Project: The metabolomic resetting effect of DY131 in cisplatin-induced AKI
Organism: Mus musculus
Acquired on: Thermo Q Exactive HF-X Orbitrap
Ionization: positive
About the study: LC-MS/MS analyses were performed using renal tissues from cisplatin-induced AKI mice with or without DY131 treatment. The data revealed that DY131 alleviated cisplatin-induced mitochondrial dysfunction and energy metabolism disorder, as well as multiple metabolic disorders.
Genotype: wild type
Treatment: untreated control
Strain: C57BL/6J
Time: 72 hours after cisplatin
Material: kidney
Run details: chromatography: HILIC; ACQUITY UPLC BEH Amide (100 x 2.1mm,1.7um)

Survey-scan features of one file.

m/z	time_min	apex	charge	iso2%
408.2	11.16	1.6e4	-	-
216.1	11.16	6.5e3	-	-
240.1	11.16	5.8e3	-	-
167.2	11.17	6.9e4	-	-
124.1	11.17	6.7e4	-	-
108.1	11.17	5.0e4	-	-
224.1	11.17	2.4e4	-	-
241.0	11.17	1.0e4	-	-
295.1	11.19	7.4e3	-	-
251.2	11.19	7.2e3	-	-
279.2	11.19	6.0e3	-	-
104.1	11.20	3.1e5	-	-
137.0	11.22	2.0e5	-	-
95.1	11.22	5.5e4	-	-
85.1	11.22	2.5e4	-	-
224.2	11.22	2.2e4	-	-
417.2	11.22	8.7e3	-	-
365.1	11.22	7.7e3	-	-
524.4	11.22	6.3e3	-	-
208.2	11.24	2.1e5	-	-
226.2	11.24	1.5e5	-	-
142.1	11.24	8.9e4	-	-
182.1	11.24	3.4e4	-	-
184.1	11.24	1.2e4	-	-
296.3	11.24	8.8e3	-	-
265.1	11.24	8.0e3	-	-
194.2	11.25	1.2e5	-	-
74.1	11.25	9.9e4	-	-
352.3	11.25	6.7e3	-	-
302.1	11.27	7.4e3	-	-
323.2	11.27	7.1e3	-	-
217.1	11.27	6.5e3	-	-
201.1	11.27	5.0e3	-	-
169.1	11.30	2.3e5	-	-
167.2	11.30	7.7e4	-	-
95.1	11.30	5.2e4	-	-
85.1	11.30	3.0e4	-	-
280.1	11.30	1.3e4	-	-
198.1	11.30	1.3e4	-	-
313.2	11.30	6.3e3	-	-
